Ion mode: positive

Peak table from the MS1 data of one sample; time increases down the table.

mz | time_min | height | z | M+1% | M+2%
576.533 | 14.70 | 7.3e1 | - | - | -
456.451 | 14.70 | 7.3e1 | 1 | 35 | -
448.383 | 14.70 | 7.0e1 | - | - | -
574.509 | 14.70 | 6.9e1 | - | - | -
485.379 | 14.70 | 4.2e1 | - | - | -
525.509 | 14.70 | 4.0e1 | - | - | -
447.363 | 14.70 | 3.8e1 | - | - | -
621.587 | 14.70 | 3.2e1 | - | - | -
467.436 | 14.71 | 7.8e1 | - | - | -
495.464 | 14.71 | 7.2e1 | - | - | -
571.468 | 14.71 | 5.9e1 | - | - | -
484.475 | 14.71 | 5.8e1 | - | - | -
608.598 | 14.71 | 5.2e1 | - | - | -
596.599 | 14.71 | 4.9e1 | 1 | 43 | -
469.442 | 14.71 | 4.8e1 | - | - | -
412.388 | 14.71 | 4.6e1 | - | - | -
414.400 | 14.71 | 4.1e1 | - | - | -
434.370 | 14.71 | 3.8e1 | - | - | -
427.390 | 14.71 | 3.8e1 | - | - | -
513.409 | 14.71 | 3.6e1 | - | - | -
435.364 | 14.71 | 3.3e1 | - | - | -
245.879 | 14.71 | 3.3e1 | - | - | -
578.549 | 14.71 | 8.1e1 | - | - | -
442.436 | 14.71 | 7.2e1 | - | - | -
594.570 | 14.71 | 5.7e1 | - | - | -
533.474 | 14.71 | 5.1e1 | - | - | -
514.430 | 14.71 | 5.1e1 | - | - | -
535.486 | 14.71 | 4.6e1 | - | - | -
145.960 | 14.72 | 4.5e1 | - | - | -
443.333 | 14.72 | 4.5e1 | - | - | -
646.612 | 14.72 | 4.2e1 | - | - | -
546.492 | 14.73 | 8.0e1 | - | - | -
607.582 | 14.73 | 4.6e1 | - | - | -
591.561 | 14.73 | 4.1e1 | - | - | -
414.408 | 14.74 | 3.8e1 | - | - | -
532.470 | 14.75 | 8.8e1 | - | - | -
556.452 | 14.75 | 7.4e1 | - | - | -
439.391 | 14.75 | 5.4e1 | - | - | -
616.566 | 14.75 | 4.4e1 | - | - | -
437.386 | 14.75 | 4.3e1 | - | - | -
391.289 | 14.75 | 3.7e1 | - | - | -
496.473 | 14.76 | 1.2e2 | - | - | -
592.577 | 14.76 | 8.9e1 | - | - | -
580.563 | 14.76 | 7.8e1 | - | - | -
604.554 | 14.76 | 7.2e1 | - | - | -
549.500 | 14.76 | 5.7e1 | - | - | -
543.449 | 14.76 | 4.0e1 | - | - | -
467.430 | 14.76 | 8.4e1 | - | - | -
470.465 | 14.76 | 7.3e1 | - | - | -
790.566 | 14.76 | 3.9e1 | 1 | 67 | -
443.438 | 14.76 | 3.1e1 | - | - | -
450.398 | 14.77 | 9.4e1 | - | - | -
542.430 | 14.77 | 8.0e1 | - | - | -
560.503 | 14.77 | 7.5e1 | - | - | -
491.435 | 14.77 | 7.1e1 | - | - | -
408.360 | 14.77 | 6.9e1 | - | - | -
463.394 | 14.77 | 6.0e1 | - | - | -
551.523 | 14.77 | 5.2e1 | - | - | -
521.474 | 14.77 | 5.2e1 | - | - | -
539.527 | 14.77 | 5.0e1 | - | - | -
553.548 | 14.77 | 4.3e1 | - | - | -
149.024 | 14.77 | 4.0e1 | - | - | -
650.643 | 14.77 | 3.6e1 | - | - | -
610.614 | 14.77 | 3.5e1 | - | - | -
241.887 | 14.77 | 3.1e1 | - | - | -
505.446 | 14.78 | 7.5e1 | - | - | -
519.464 | 14.78 | 6.7e1 | - | - | -
394.339 | 14.78 | 5.0e1 | - | - | -
672.512 | 14.78 | 4.1e1 | - | - | -
658.617 | 14.78 | 3.7e1 | - | - | -
581.566 | 14.78 | 3.7e1 | - | - | -
407.340 | 14.78 | 3.3e1 | - | - | -
617.585 | 14.78 | 3.2e1 | - | - | -
558.486 | 14.79 | 5.9e1 | - | - | -
644.607 | 14.79 | 4.5e1 | - | - | -
589.547 | 14.79 | 3.8e1 | - | - | -
501.415 | 14.79 | 3.6e1 | - | - | -
449.386 | 14.79 | 3.5e1 | - | - | -
633.601 | 14.79 | 3.4e1 | - | - | -
456.445 | 14.80 | 8.9e1 | - | - | -
465.411 | 14.80 | 8.6e1 | - | - | -
591.554 | 14.80 | 4.7e1 | - | - | -
475.398 | 14.80 | 3.6e1 | - | - | -
631.589 | 14.80 | 3.2e1 | - | - | -
510.493 | 14.81 | 9.1e1 | - | - | -
702.517 | 14.81 | 7.1e1 | - | - | -
444.350 | 14.81 | 3.1e1 | - | - | -
448.389 | 14.82 | 5.6e1 | - | - | -
528.419 | 14.82 | 1.2e2 | - | - | -
628.563 | 14.82 | 4.9e1 | - | - | -
607.591 | 14.82 | 4.7e1 | - | - | -
636.620 | 14.82 | 4.5e1 | - | - | -
473.372 | 14.82 | 3.3e1 | - | - | -
650.646 | 14.82 | 3.3e1 | - | - | -
470.458 | 14.83 | 7.9e1 | - | - | -
440.350 | 14.83 | 7.4e1 | - | - | -
556.445 | 14.83 | 7.3e1 | - | - | -
512.502 | 14.83 | 6.4e1 | - | - | -
582.580 | 14.83 | 5.9e1 | - | - | -
485.384 | 14.83 | 4.3e1 | - | - | -
141.960 | 14.83 | 4.3e1 | - | - | -
427.405 | 14.83 | 4.0e1 | - | - | -
461.374 | 14.83 | 3.6e1 | - | - | -
518.466 | 14.84 | 1.4e2 | - | - | -
484.476 | 14.84 | 9.1e1 | - | - | -
467.435 | 14.84 | 9.0e1 | - | - | -
542.441 | 14.84 | 7.9e1 | - | - | -
608.593 | 14.84 | 6.7e1 | - | - | -
477.420 | 14.84 | 6.3e1 | - | - | -
565.533 | 14.84 | 5.7e1 | - | - | -
630.578 | 14.84 | 4.9e1 | - | - | -
515.426 | 14.84 | 4.9e1 | - | - | -
414.405 | 14.84 | 4.4e1 | - | - | -
599.505 | 14.84 | 4.2e1 | - | - | -
635.617 | 14.84 | 3.1e1 | - | - | -
658.495 | 14.85 | 8.2e1 | 1 | 38 | -
622.610 | 14.85 | 6.5e1 | - | - | -
514.427 | 14.85 | 6.1e1 | - | - | -
335.272 | 14.85 | 5.0e1 | - | - | -
401.287 | 14.85 | 4.5e1 | - | - | -
684.628 | 14.85 | 3.0e1 | - | - | -
536.508 | 14.86 | 1.2e2 | - | - | -
495.467 | 14.86 | 1.1e2 | - | - | -
422.364 | 14.86 | 5.7e1 | - | - | -
477.411 | 14.86 | 5.6e1 | - | - | -
527.432 | 14.86 | 4.9e1 | - | - | -
446.369 | 14.86 | 4.8e1 | - | - | -
499.392 | 14.86 | 4.2e1 | - | - | -
672.507 | 14.86 | 3.8e1 | - | - | -
270.280 | 14.87 | 1.5e2 | 1 | 23 | -
594.589 | 14.87 | 8.5e1 | - | - | -
283.278 | 14.87 | 5.9e1 | - | - | -
596.589 | 14.87 | 5.6e1 | - | - | -
486.396 | 14.87 | 4.5e1 | - | - | -
648.624 | 14.87 | 3.9e1 | - | - | -
440.413 | 14.87 | 1.3e2 | - | - | -
746.539 | 14.87 | 5.2e1 | - | - | -
583.584 | 14.87 | 3.2e1 | - | - | -
760.548 | 14.87 | 3.1e1 | - | - | -
419.328 | 14.87 | 3.0e1 | - | - | -
476.416 | 14.88 | 1.3e2 | - | - | -
442.433 | 14.88 | 9.2e1 | - | - | -
526.516 | 14.88 | 6.9e1 | - | - | -
445.324 | 14.88 | 5.3e1 | - | - | -
513.414 | 14.88 | 4.9e1 | - | - | -
525.515 | 14.88 | 4.5e1 | - | - | -
662.637 | 14.88 | 4.4e1 | - | - | -
241.888 | 14.88 | 4.1e1 | - | - | -
447.368 | 14.88 | 4.0e1 | - | - | -
444.346 | 14.88 | 3.2e1 | - | - | -
527.532 | 14.88 | 3.1e1 | - | - | -
503.432 | 14.89 | 6.2e1 | - | - | -
449.379 | 14.89 | 4.9e1 | - | - | -
286.905 | 14.89 | 4.6e1 | - | - | -
621.606 | 14.89 | 3.9e1 | - | - | -
391.281 | 14.89 | 3.5e1 | - | - | -
672.632 | 14.89 | 3.3e1 | - | - | -
398.372 | 14.89 | 3.1e1 | - | - | -
504.450 | 14.90 | 1.5e2 | - | - | -
531.463 | 14.90 | 4.9e1 | - | - | -
463.402 | 14.90 | 4.9e1 | - | - | -
471.473 | 14.90 | 3.6e1 | - | - | -
313.909 | 14.90 | 3.3e1 | - | - | -
541.545 | 14.90 | 3.3e1 | - | - | -
528.416 | 14.91 | 1.4e2 | - | - | -
512.510 | 14.91 | 8.6e1 | - | - | -
517.438 | 14.91 | 6.4e1 | - | - | -
380.328 | 14.91 | 6.3e1 | - | - | -
408.358 | 14.91 | 6.2e1 | - | - | -
451.396 | 14.91 | 5.7e1 | - | - | -
401.279 | 14.91 | 5.4e1 | - | - | -
487.378 | 14.91 | 5.0e1 | - | - | -
409.356 | 14.91 | 4.3e1 | - | - | -
443.435 | 14.91 | 3.8e1 | - | - | -
558.493 | 14.92 | 9.1e1 | - | - | -
435.369 | 14.92 | 4.7e1 | - | - | -
379.305 | 14.92 | 4.6e1 | - | - | -
626.548 | 14.92 | 4.4e1 | - | - | -
499.494 | 14.92 | 3.3e1 | - | - | -
438.399 | 14.93 | 1.2e2 | - | - | -
491.437 | 14.93 | 7.4e1 | - | - | -
460.382 | 14.93 | 5.4e1 | - | - | -
616.456 | 14.93 | 4.8e1 | - | - | -
165.989 | 14.93 | 3.4e1 | - | - | -
523.487 | 14.93 | 7.3e1 | - | - | -
568.568 | 14.93 | 6.7e1 | - | - | -
441.339 | 14.93 | 4.8e1 | - | - | -
484.380 | 14.94 | 1.1e2 | - | - | -
505.449 | 14.94 | 9.6e1 | - | - | -
602.551 | 14.94 | 7.4e1 | - | - | -
624.627 | 14.94 | 5.3e1 | - | - | -
557.458 | 14.94 | 5.1e1 | - | - | -
366.313 | 14.94 | 5.1e1 | - | - | -
456.450 | 14.95 | 1.1e2 | - | - | -
542.450 | 14.95 | 1.1e2 | - | - | -
580.561 | 14.95 | 9.0e1 | - | - | -
426.404 | 14.95 | 8.3e1 | - | - | -
559.486 | 14.95 | 5.5e1 | - | - | -
611.609 | 14.95 | 3.3e1 | - | - | -
443.445 | 14.95 | 3.2e1 | - | - | -
